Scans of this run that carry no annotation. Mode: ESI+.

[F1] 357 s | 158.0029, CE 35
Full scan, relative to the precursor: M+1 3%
M/Z  INTENSITY
125.0022  28
120.0232  3
116.9659  6
106.9916  23
97.0073  100
80.9447  5
78.9967  39
75.9352  4
60.9862  10
42.0336  3

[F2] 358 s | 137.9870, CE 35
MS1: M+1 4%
M/Z  INTENSITY
137.9864  15
124.0603  7
114.9705  72
110.0598  5
96.9600  28
95.0852  5
81.0696  7
78.9494  100
67.0541  4
55.9342  30

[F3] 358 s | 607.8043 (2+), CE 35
M/Z  INTENSITY
982.4569  43
607.8029  100
548.2739  58
255.0646  81
149.6266  34
149.6167  51
149.6064  43
120.0652  32
102.0545  35
86.0961  83

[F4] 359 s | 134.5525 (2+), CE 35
M/Z  INTENSITY
132.0490  26
123.0437  30
107.0852  38
93.0695  27
91.0538  33
79.0539  35
73.0645  25
59.0675  26
56.9646  35
45.0333  100

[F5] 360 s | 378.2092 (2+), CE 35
M/Z  INTENSITY
559.2864  21
333.1915  22
329.1748  20
328.6732  57
227.1023  15
197.1280  18
169.1331  25
159.0912  17
72.0805  48
70.0649  100

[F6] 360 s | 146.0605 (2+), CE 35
M/Z  INTENSITY
178.2861  8
146.0597  34
132.0490  100
126.0910  26
123.0437  14
123.0223  9
122.0189  10
118.0647  40
91.0540  13
56.9645  31

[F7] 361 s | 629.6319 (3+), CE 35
M/Z  INTENSITY
826.3911  7
629.6302  100
531.2491  7
457.7136  11
422.6974  6
422.1954  12
386.6769  11
322.1563  14
294.1673  7
120.0802  18

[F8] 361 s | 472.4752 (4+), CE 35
M/Z  INTENSITY
531.7495  27
531.2480  46
468.2218  30
467.9710  21
458.2155  24
457.7142  48
422.1956  25
392.2133  22
322.1561  20
120.0803  100

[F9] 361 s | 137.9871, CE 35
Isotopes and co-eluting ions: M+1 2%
M/Z  INTENSITY
137.9865  18
114.9705  82
96.9600  31
95.0855  3
92.0572  3
92.0490  2
81.0695  6
78.9494  100
55.9342  32
41.0384  2

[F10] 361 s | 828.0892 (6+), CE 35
M/Z  INTENSITY
831.4092  3
830.9044  3
828.0901  100
826.4329  2
825.4208  2
825.0875  2
773.8978  2
226.1185  3
178.2870  3
129.1018  12

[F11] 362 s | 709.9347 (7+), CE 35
M/Z  INTENSITY
830.9036  7
810.9164  8
810.7475  11
810.5812  11
810.4138  7
709.9342  100
707.3615  7
661.3452  7
129.1017  16
106.0494  7

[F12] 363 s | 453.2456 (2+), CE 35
M/Z  INTENSITY
646.3333  13
645.3307  42
574.2937  12
453.2455  17
445.2516  22
261.1597  30
233.1649  61
175.1189  10
120.0807  100
86.0963  32

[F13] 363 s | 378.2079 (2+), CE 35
M/Z  INTENSITY
559.2866  18
333.1917  21
329.1748  25
328.6735  52
227.1024  15
197.1280  13
169.1330  22
159.0912  16
72.0805  42
70.0648  100

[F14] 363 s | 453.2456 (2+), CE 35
M/Z  INTENSITY
646.3331  32
645.3303  16
445.2513  14
262.1628  14
261.1595  21
234.1680  27
233.1648  47
121.0839  27
120.0806  100
86.0962  34

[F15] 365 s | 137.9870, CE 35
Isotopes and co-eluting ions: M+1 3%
M/Z  INTENSITY
137.9866  15
114.9705  68
110.0596  7
96.9600  25
95.0851  4
81.0698  4
78.9494  100
67.0540  5
55.9342  38
42.0336  4

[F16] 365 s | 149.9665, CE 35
M/Z  INTENSITY
122.0188  96
108.0804  81
99.0029  100
97.0071  63
91.0541  46
78.9967  71
65.0385  46
60.9863  44
45.0333  47
42.0337  72

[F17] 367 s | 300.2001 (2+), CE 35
M/Z  INTENSITY
300.1990  6
283.1748  89
193.1380  9
177.1118  12
149.6177  6
149.6073  5
143.0937  9
133.0855  47
123.1164  4
89.0594  100

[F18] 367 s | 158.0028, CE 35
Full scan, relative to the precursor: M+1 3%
M/Z  INTENSITY
125.0021  24
116.9659  5
106.9916  60
97.0072  88
80.9447  7
78.9967  100
75.9351  10
70.0648  6
60.9862  21
56.9645  5

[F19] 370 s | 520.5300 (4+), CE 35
M/Z  INTENSITY
619.3486  32
618.8467  89
618.3453  100
604.8495  30
604.3484  32
445.2515  58
444.9172  56
239.1026  31
182.0812  64
136.0755  53

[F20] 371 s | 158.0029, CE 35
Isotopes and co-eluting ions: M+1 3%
M/Z  INTENSITY
125.0022  25
120.0233  4
116.9659  3
106.9916  22
97.0073  100
95.0852  4
78.9967  43
75.9351  4
60.9862  9
56.9646  3

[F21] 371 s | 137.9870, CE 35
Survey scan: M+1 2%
M/Z  INTENSITY
137.9864  20
114.9706  100
110.0597  4
96.9600  17
95.0854  4
81.0696  5
79.0540  4
78.9494  79
61.9467  3
55.9342  40

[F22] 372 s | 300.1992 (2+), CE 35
M/Z  INTENSITY
302.1958  13
300.1985  65
216.1226  29
202.1069  40
193.6398  14
193.1381  100
145.0492  13
123.1164  49
102.0910  93
81.0696  22

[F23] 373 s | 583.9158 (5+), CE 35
M/Z  INTENSITY
792.9083  46
792.4082  93
791.9067  100
646.0116  25
627.3383  23
627.0045  39
626.6701  33
528.6083  23
528.2739  24
173.1283  33

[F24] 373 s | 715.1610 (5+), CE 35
M/Z  INTENSITY
973.5219  42
973.1882  53
972.8541  50
940.0038  42
939.5020  48
792.4093  35
791.9078  50
274.0919  100
204.0864  46
173.1283  36

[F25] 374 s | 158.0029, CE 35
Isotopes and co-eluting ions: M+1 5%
M/Z  INTENSITY
125.0021  25
120.0232  4
106.9916  23
97.0072  100
95.0852  4
80.9447  3
78.9967  44
75.9351  6
60.9862  9
56.9645  3

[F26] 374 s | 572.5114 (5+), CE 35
M/Z  INTENSITY
764.3986  48
763.8979  92
763.3970  100
627.0052  22
607.9985  34
607.6642  33
509.2675  26
201.1233  25
173.1284  39
169.1335  22

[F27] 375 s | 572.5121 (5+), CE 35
M/Z  INTENSITY
764.8982  22
764.3975  59
763.8973  100
763.3962  69
627.0046  24
608.3313  24
607.9978  37
509.6009  24
201.1231  23
173.1283  37

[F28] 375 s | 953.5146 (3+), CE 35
M/Z  INTENSITY
1217.6493  7
1217.1470  22
1216.6456  28
1216.1442  24
1075.5713  6
1075.0704  9
1074.5677  9
953.5142  100
201.1232  14
173.1283  17

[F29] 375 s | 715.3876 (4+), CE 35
M/Z  INTENSITY
940.0016  42
939.5006  42
911.9924  50
911.4918  80
910.9902  76
764.3977  47
763.8972  79
763.3962  100
607.9976  40
173.1283  49

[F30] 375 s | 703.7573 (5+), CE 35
M/Z  INTENSITY
954.5145  43
954.1812  48
953.8476  56
953.5129  33
911.4930  37
910.9914  36
763.8984  42
763.3972  45
274.0920  100
204.0865  48

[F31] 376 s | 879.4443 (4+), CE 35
M/Z  INTENSITY
1075.8920  39
1075.5608  39
1022.2087  42
1021.8748  100
1021.5410  81
1021.2065  64
954.1815  60
953.8480  57
953.5132  45
274.0920  88

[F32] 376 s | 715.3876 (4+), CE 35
M/Z  INTENSITY
940.5023  42
940.0010  56
911.9918  65
911.4911  90
764.3971  71
763.8967  100
763.3955  62
608.3314  44
607.9970  41
173.1280  52

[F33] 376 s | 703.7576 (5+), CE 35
M/Z  INTENSITY
954.5145  41
954.1812  78
953.8477  42
911.9925  32
911.4930  42
764.3990  35
763.8983  41
274.0920  100
204.0864  49
173.1283  31

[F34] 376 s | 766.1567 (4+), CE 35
M/Z  INTENSITY
1216.6449  27
954.5142  44
954.1808  82
953.8471  100
953.5126  51
910.9907  23
763.8975  24
763.3969  28
204.0863  47
186.0760  27

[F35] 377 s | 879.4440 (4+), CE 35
M/Z  INTENSITY
1217.1461  30
1076.2267  39
1022.5436  37
1022.2089  100
1021.8745  47
954.8484  28
954.5151  62
954.1803  40
274.0915  80
204.0860  29

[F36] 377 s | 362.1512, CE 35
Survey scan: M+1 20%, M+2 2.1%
M/Z  INTENSITY
279.3381  94
263.1090  98
224.9214  86
216.1666  90
197.7701  96
141.0617  87
128.9628  81
88.9052  89
71.9846  100
64.9332  82

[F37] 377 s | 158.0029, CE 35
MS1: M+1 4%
M/Z  INTENSITY
125.0021  23
106.9915  54
97.0072  88
95.0852  6
80.9447  5
78.9967  100
75.9351  6
69.0696  4
60.9862  21
56.9646  3

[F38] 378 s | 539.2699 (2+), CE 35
M/Z  INTENSITY
758.4138  11
646.3331  14
645.3303  59
574.2935  33
539.2691  10
445.2514  31
320.1239  25
175.1188  10
120.0806  100
86.0963  11

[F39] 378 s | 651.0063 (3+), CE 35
M/Z  INTENSITY
885.4644  29
857.4555  28
757.4204  29
756.9193  68
756.4177  58
742.9222  30
554.7986  51
554.2973  100
182.0806  47
136.0751  36

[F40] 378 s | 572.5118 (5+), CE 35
M/Z  INTENSITY
764.3983  41
763.8978  88
763.3966  100
608.3314  23
607.9976  37
607.6634  32
509.6005  25
509.2662  21
201.1225  21
173.1277  31

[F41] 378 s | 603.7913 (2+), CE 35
M/Z  INTENSITY
758.4137  30
646.3330  24
645.3304  100
603.7906  60
574.2935  42
445.2514  44
431.1558  16
284.0876  22
175.1188  16
120.0806  65

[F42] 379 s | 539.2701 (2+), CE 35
M/Z  INTENSITY
646.3333  33
645.3309  26
575.2954  19
574.2936  18
446.2537  14
445.2509  24
320.1236  17
149.6119  15
121.0837  21
120.0803  100

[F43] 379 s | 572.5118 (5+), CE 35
M/Z  INTENSITY
764.8973  21
764.3981  53
763.8971  100
763.3962  60
627.0046  22
608.3311  22
607.9976  34
509.6010  27
201.1231  22
173.1283  33

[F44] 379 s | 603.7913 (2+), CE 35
M/Z  INTENSITY
759.4167  32
647.3356  26
646.3326  100
645.3301  91
575.2958  35
574.2931  40
446.2535  33
445.2511  52
284.0873  30
120.0805  99

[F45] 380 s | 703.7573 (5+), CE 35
M/Z  INTENSITY
954.5140  33
954.1803  48
953.8467  45
911.4921  37
910.9903  33
763.8976  31
763.3960  44
292.1026  31
274.0917  100
204.0862  43

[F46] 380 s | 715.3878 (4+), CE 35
M/Z  INTENSITY
940.0024  48
939.5009  49
911.9924  48
911.4925  77
910.9904  71
764.3981  42
763.8976  79
763.3964  100
607.9980  41
173.1283  49

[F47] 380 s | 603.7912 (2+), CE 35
M/Z  INTENSITY
647.3362  71
646.3322  83
645.3308  54
605.2930  36
446.2535  50
445.2509  48
178.2847  62
175.1188  24
121.0839  25
120.0803  100

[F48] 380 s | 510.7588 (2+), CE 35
M/Z  INTENSITY
758.4140  18
646.3334  15
645.3306  57
574.2936  38
445.2516  37
376.1864  23
263.1025  53
235.1077  100
120.0806  21
86.0963  32

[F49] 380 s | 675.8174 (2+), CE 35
M/Z  INTENSITY
905.4825  13
758.4147  24
675.8177  100
646.3340  9
645.3314  38
574.2944  16
445.2517  21
145.0606  8
120.0806  12
102.0548  8

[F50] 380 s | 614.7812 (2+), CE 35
M/Z  INTENSITY
614.7807  100
606.2744  6
605.7747  4
550.2614  4
464.2350  5
175.1183  4
149.6259  5
149.6158  8
149.6054  7
120.0803  4

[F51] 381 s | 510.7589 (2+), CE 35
M/Z  INTENSITY
646.3328  49
645.3301  30
575.2960  28
574.2933  24
445.2513  30
263.1023  49
236.1108  39
235.1075  100
120.0805  25
86.0962  42

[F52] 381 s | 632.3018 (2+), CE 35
M/Z  INTENSITY
758.4138  34
646.3331  15
645.3301  71
632.3010  100
574.2933  28
445.2512  33
187.0710  20
159.0760  18
141.0655  14
120.0804  30

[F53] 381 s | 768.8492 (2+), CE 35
M/Z  INTENSITY
1077.5297  15
905.4816  12
768.8488  100
759.8438  9
758.4144  13
675.8172  6
645.3305  22
574.2936  11
445.2514  14
187.0712  8

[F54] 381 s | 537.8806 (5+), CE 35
M/Z  INTENSITY
743.0476  38
689.0271  39
688.6931  61
688.3588  41
682.6895  24
460.2508  51
347.1669  92
232.1403  60
136.0755  100
129.1020  28

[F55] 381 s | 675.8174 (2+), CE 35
M/Z  INTENSITY
906.4864  44
759.4167  66
677.3207  60
646.3328  93
645.3295  100
445.2502  61
187.0710  40
175.1184  41
120.0803  55
102.0546  48

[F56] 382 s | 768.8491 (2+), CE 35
M/Z  INTENSITY
1078.5320  73
906.4843  59
770.3523  67
760.3440  63
759.4168  56
758.4136  50
646.3328  75
645.3295  100
445.2507  65
187.0708  52

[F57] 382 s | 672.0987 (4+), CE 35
M/Z  INTENSITY
672.0978  100
460.2505  8
232.1400  21
149.6324  8
149.6225  15
149.6124  20
149.6021  12
136.0750  14
129.1016  18
120.0802  20

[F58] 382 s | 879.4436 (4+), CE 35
M/Z  INTENSITY
1216.6449  40
1075.8925  38
1075.5612  40
1021.8751  63
1021.5405  100
1021.2069  48
954.1816  45
953.8478  89
953.5137  36
274.0913  82

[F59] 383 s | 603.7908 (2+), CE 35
M/Z  INTENSITY
758.4144  31
646.3330  26
645.3304  100
603.7905  58
574.2934  40
445.2510  45
431.1552  16
403.1607  20
284.0873  21
120.0803  57

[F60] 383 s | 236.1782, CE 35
M/Z  INTENSITY
87.0994  56
86.0961  100
58.0649  5

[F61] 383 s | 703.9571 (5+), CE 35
M/Z  INTENSITY
954.5139  35
954.1799  62
953.8456  55
910.9899  32
763.8967  44
763.3949  46
274.0913  100
204.0859  43
173.1279  35
149.6154  32

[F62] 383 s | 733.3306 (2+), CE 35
M/Z  INTENSITY
1077.5304  22
905.4824  22
758.4146  32
733.3312  100
645.3312  53
574.2941  24
445.2518  31
242.0772  16
187.0713  15
185.0557  18

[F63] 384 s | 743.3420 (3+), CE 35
M/Z  INTENSITY
924.4263  17
866.9131  21
743.3411  100
738.3351  26
738.0012  39
737.6681  25
686.8069  18
680.8492  19
680.3486  21
120.0802  17

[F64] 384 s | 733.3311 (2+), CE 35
M/Z  INTENSITY
1078.5320  66
906.4847  56
759.4166  63
758.4141  53
734.8341  45
646.3333  86
645.3304  100
574.2935  49
445.2514  67
185.0555  48

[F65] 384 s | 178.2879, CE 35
M/Z  INTENSITY
122.0965  44
91.0540  35
86.1060  29
84.9595  44
73.0282  37
68.9424  35
63.9421  48
56.9646  45
55.9342  100
45.0334  32

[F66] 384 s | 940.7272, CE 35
M/Z  INTENSITY
632.6599  80
269.7199  81
244.0018  74
235.1537  100
116.9989  81
110.8963  73
101.0388  80

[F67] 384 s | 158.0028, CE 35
M/Z  INTENSITY
125.0021  18
116.9615  4
106.9915  54
97.0072  77
95.0852  7
93.9457  5
80.9448  5
78.9967  100
75.9351  9
60.9862  19

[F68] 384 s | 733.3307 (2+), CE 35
M/Z  INTENSITY
1079.5361  66
760.4173  46
759.4163  44
734.8345  100
725.3281  57
647.3348  55
646.3324  85
645.3303  80
633.3034  44
178.2859  53

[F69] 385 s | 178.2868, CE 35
M/Z  INTENSITY
131.8893  35
114.9708  46
91.0540  75
84.9595  68
79.0541  38
73.0282  62
63.9421  67
56.9645  35
55.9342  100
43.0177  41

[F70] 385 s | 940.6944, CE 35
M/Z  INTENSITY
925.3921  88
776.3396  88
597.8909  86
478.8377  85
419.9467  84
397.7487  100
383.6850  85
369.7715  83
330.0298  83
173.7923  85

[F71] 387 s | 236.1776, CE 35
M/Z  INTENSITY
87.0994  56
86.0961  100
58.0649  4

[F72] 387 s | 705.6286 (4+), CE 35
M/Z  INTENSITY
891.9679  47
891.4667  44
880.5001  63
879.9988  57
852.4906  51
851.9893  84
851.4881  83
703.8943  100
201.1231  45
173.1283  67

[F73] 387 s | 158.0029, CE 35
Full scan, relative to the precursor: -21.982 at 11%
M/Z  INTENSITY
125.0021  25
120.0231  6
116.9659  4
106.9915  24
97.0072  100
95.0852  6
78.9967  41
75.9350  5
60.9862  8
56.9645  4

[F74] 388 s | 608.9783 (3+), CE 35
M/Z  INTENSITY
791.4012  16
790.8970  12
710.3438  15
608.9761  100
460.2507  8
232.1398  30
149.6249  14
149.6151  21
149.6045  15
129.1017  16

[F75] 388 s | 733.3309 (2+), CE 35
M/Z  INTENSITY
1077.5286  16
905.4811  20
758.4138  23
733.3297  100
645.3301  42
574.2932  21
445.2509  26
242.0767  12
185.0553  13
120.0804  12

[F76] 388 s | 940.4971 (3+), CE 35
M/Z  INTENSITY
1157.6438  54
1157.1427  69
1156.6405  65
1015.0632  31
940.4963  66
914.5104  87
914.1779  100
913.8433  79
173.1280  34
149.6111  34

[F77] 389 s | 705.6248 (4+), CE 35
M/Z  INTENSITY
891.9670  45
881.0011  42
880.4999  65
879.9980  67
852.4902  46
851.9891  85
851.4877  95
703.8943  100
201.1227  48
173.1279  66

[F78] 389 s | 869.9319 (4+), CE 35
M/Z  INTENSITY
1370.7635  44
1157.1437  63
1156.6417  40
1008.8583  42
1008.5243  66
1008.1902  36
981.8721  46
941.1658  40
940.8316  61
274.0916  100

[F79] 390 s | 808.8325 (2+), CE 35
M/Z  INTENSITY
1077.5303  13
905.4822  12
808.8322  100
759.8440  16
758.4145  12
645.3309  21
574.2940  9
445.2516  14
256.0927  7
175.1189  6

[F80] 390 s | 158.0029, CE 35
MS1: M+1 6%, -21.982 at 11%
M/Z  INTENSITY
125.0021  22
120.0231  4
116.9657  4
106.9915  24
97.0072  100
78.9967  43
75.9351  6
70.0648  3
60.9862  9
56.9645  3

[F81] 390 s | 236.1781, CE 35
M/Z  INTENSITY
87.0994  53
86.0961  100
58.0649  5

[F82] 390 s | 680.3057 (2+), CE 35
M/Z  INTENSITY
973.4626  41
826.3914  45
534.2179  19
387.1504  33
316.1130  51
305.1813  17
245.0760  100
217.0811  71
178.2881  24
120.0802  50

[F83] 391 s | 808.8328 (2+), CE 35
M/Z  INTENSITY
1078.5308  61
906.4843  47
760.8452  43
760.3439  100
758.4135  39
646.3323  61
645.3294  82
574.2929  40
445.2502  67
256.0920  47

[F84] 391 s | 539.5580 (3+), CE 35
M/Z  INTENSITY
874.3567  22
859.2490  23
761.2725  56
646.3325  23
645.3302  83
574.2932  73
445.2509  100
388.2294  23
175.1184  20
120.0802  36

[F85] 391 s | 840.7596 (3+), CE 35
M/Z  INTENSITY
1105.0466  86
1048.5043  100
1048.0032  86
997.9811  92
997.4796  74
840.7594  100
779.7202  97
779.3857  69
313.1871  86
157.1334  76

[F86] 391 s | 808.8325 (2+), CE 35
M/Z  INTENSITY
1079.5360  22
907.4877  17
810.3354  100
761.3470  22
760.8458  45
759.4152  19
646.3335  18
645.3306  27
445.2515  20
178.2842  20

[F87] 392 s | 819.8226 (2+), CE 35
M/Z  INTENSITY
905.4845  4
819.8220  100
779.8391  3
771.3369  16
770.8343  50
762.3278  3
761.8265  5
677.8034  6
178.2838  3
175.1180  3

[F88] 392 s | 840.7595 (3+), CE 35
M/Z  INTENSITY
1105.0474  100
1049.0051  73
1048.5043  94
998.4819  64
997.9806  82
859.4278  69
780.0536  81
779.7188  88
313.1866  81
157.1329  76

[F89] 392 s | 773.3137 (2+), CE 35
M/Z  INTENSITY
1077.5300  21
905.4818  24
773.3137  100
758.4144  30
724.8268  40
724.3255  95
645.3308  49
574.2938  24
445.2515  31
242.0771  17

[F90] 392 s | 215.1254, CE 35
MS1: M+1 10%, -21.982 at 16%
M/Z  INTENSITY
215.1246  100
207.9383  5
109.0647  7
95.0852  12
81.0697  7
75.0258  10
69.0336  5
55.0540  7
46.0179  5
43.0177  12

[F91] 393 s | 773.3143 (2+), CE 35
M/Z  INTENSITY
1078.5316  16
906.4845  18
759.4167  18
725.3273  44
724.8263  100
646.3329  28
645.3301  32
574.2930  17
445.2507  24
242.0767  17

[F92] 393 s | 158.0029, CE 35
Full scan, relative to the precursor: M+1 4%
M/Z  INTENSITY
125.0020  22
106.9915  51
97.0072  86
93.9455  4
80.9447  5
78.9967  100
75.9351  7
70.0648  5
60.9862  21
56.9646  5

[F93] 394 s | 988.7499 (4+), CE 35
M/Z  INTENSITY
1195.6840  5
1194.6813  8
988.7494  100
920.1062  3
897.5143  3
882.7453  5
882.4097  11
882.0763  14
881.7426  9
843.4012  3

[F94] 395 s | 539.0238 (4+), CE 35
M/Z  INTENSITY
847.9184  28
847.4178  26
766.3873  44
765.8867  36
722.3705  25
460.2513  69
347.1670  95
232.1402  65
173.1281  62
136.0753  100

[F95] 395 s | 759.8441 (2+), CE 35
M/Z  INTENSITY
1077.5293  42
905.4819  45
645.3307  100
614.2047  31
574.2938  52
445.2515  63
442.1566  35
295.1038  46
238.0823  46
187.0713  39

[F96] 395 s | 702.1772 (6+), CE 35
M/Z  INTENSITY
793.5899  34
793.3894  61
793.1891  61
792.9887  58
792.7882  24
702.1797  75
249.1234  23
232.1405  45
221.1286  100
120.0807  28

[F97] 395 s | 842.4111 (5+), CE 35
M/Z  INTENSITY
991.7344  21
991.4845  65
991.2338  100
990.9833  67
990.7331  28
955.2209  22
842.4124  92
232.1404  39
221.1284  88
120.0805  24

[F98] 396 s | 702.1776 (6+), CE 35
M/Z  INTENSITY
908.7029  31
908.4521  26
793.7888  32
793.5880  33
793.3876  40
793.1876  86
792.9870  68
232.1403  44
221.1284  100
120.0806  32

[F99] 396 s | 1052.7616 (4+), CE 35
M/Z  INTENSITY
1321.9771  28
1321.6439  41
1321.3086  41
1320.9752  43
1052.7625  100
854.9464  18
232.1404  59
221.1284  88
120.0805  26
117.0281  18

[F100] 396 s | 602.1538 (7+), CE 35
M/Z  INTENSITY
750.9625  36
718.3500  35
661.1581  36
602.1528  100
460.2508  28
347.1666  85
232.1400  49
221.1279  76
178.2847  46
136.0752  82

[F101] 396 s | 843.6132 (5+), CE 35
M/Z  INTENSITY
991.9830  29
991.7331  53
991.4836  67
991.2320  84
843.6123  95
249.1224  27
232.1397  51
221.1279  100
178.2855  82
120.0802  26

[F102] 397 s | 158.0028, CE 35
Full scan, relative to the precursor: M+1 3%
M/Z  INTENSITY
125.0021  22
106.9916  50
97.0073  83
95.0851  5
93.9457  5
80.9447  5
78.9967  100
75.9351  10
60.9862  20
56.9645  5

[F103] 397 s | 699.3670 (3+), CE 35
M/Z  INTENSITY
1169.5599  10
927.9859  54
927.4838  63
926.9805  34
685.4037  11
684.4019  24
244.1286  100
227.1024  11
216.0972  20
147.0758  21

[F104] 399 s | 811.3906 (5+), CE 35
M/Z  INTENSITY
1113.5397  7
952.2096  18
951.9600  21
951.7084  8
811.3926  100
796.3867  8
249.1231  8
221.1284  32
136.0754  15
120.0805  7

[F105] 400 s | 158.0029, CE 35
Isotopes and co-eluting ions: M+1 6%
M/Z  INTENSITY
125.0021  20
120.0231  7
106.9915  25
97.0072  100
80.9447  3
78.9967  45
75.9350  5
70.0649  3
60.9862  9
56.9645  4

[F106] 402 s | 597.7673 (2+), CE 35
M/Z  INTENSITY
706.3012  44
490.2322  37
489.2294  99
418.1919  60
289.1499  61
187.0708  34
175.1071  99
129.1017  53
120.0803  42
118.0858  100

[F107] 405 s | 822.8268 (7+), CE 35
M/Z  INTENSITY
995.2851  11
945.8628  12
945.6616  12
822.8246  100
820.2527  11
820.1093  12
232.1398  11
178.2875  15
136.0751  10
120.0802  9

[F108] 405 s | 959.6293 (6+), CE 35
M/Z  INTENSITY
1244.1090  9
1053.7117  9
995.0862  11
959.6277  100
956.7930  14
232.1400  18
173.0916  10
149.6164  9
145.0967  11
136.0753  8

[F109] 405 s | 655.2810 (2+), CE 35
M/Z  INTENSITY
821.3298  45
602.3138  27
489.2298  83
418.1929  43
289.1508  62
187.0714  26
175.1077  100
129.1021  45
120.0806  38
118.0861  62

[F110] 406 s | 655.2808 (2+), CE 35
M/Z  INTENSITY
709.2469  9
490.2329  19
489.2296  21
418.1904  12
289.1503  14
178.2871  100
175.1072  46
129.1017  22
120.0803  17
118.0858  29

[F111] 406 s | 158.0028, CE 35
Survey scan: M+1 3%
M/Z  INTENSITY
125.0021  24
120.0232  6
116.9658  3
106.9915  22
97.0072  100
95.0852  4
80.9447  4
78.9967  41
75.9351  5
60.9862  8

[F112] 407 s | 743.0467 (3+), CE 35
M/Z  INTENSITY
1040.5369  33
1040.0391  43
1039.5341  30
927.9854  72
927.4838  100
926.9827  75
684.4020  49
375.1687  84
226.1182  47
216.0973  52

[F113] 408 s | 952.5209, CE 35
M/Z  INTENSITY
952.5197  100
950.9637  5
950.8513  4
950.7397  5
950.6295  6
950.5176  4
946.0709  3
933.9366  3
260.1057  4
178.2859  6

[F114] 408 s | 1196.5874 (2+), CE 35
M/Z  INTENSITY
1196.5857  100
1188.5828  16
1188.0793  23
1187.5782  16
1131.5397  31
1131.0380  21
1081.0168  28
1080.5143  25
313.1866  29
157.1329  19

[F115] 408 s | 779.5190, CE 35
M/Z  INTENSITY
779.5179  100
777.9724  7
777.7903  4
726.8398  5
726.7286  3
726.6169  11
726.5060  8
725.9258  3
678.7156  4
149.6097  4

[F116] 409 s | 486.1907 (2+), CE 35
M/Z  INTENSITY
230.0772  4
167.0894  4
166.0860  42
149.6283  3
149.6184  6
149.6080  6
149.5983  3
121.0839  7
120.0805  100
87.0550  3

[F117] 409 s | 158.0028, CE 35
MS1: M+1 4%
M/Z  INTENSITY
125.0021  28
106.9916  57
97.0072  91
93.9456  4
78.9967  100
75.9351  11
74.9373  4
70.0649  6
60.9862  21
46.0286  3

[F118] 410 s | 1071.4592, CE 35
M/Z  INTENSITY
1071.4556  100
1069.5778  4
1069.4540  4
1069.3308  4
1069.2032  5
260.1055  5
149.6287  3
149.6189  6
149.6086  5
149.5988  4

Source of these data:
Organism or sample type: Homo sapiens
MS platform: Thermo Orbitrap Fusion Lumos Tribrid
Study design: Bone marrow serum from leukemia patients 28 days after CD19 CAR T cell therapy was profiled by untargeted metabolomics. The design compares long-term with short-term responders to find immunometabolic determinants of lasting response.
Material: bone marrow serum
Time: day 28 after CAR T infusion
Method: reversed-phase positive
Treatment: CD19 CAR T cell therapy
Clinical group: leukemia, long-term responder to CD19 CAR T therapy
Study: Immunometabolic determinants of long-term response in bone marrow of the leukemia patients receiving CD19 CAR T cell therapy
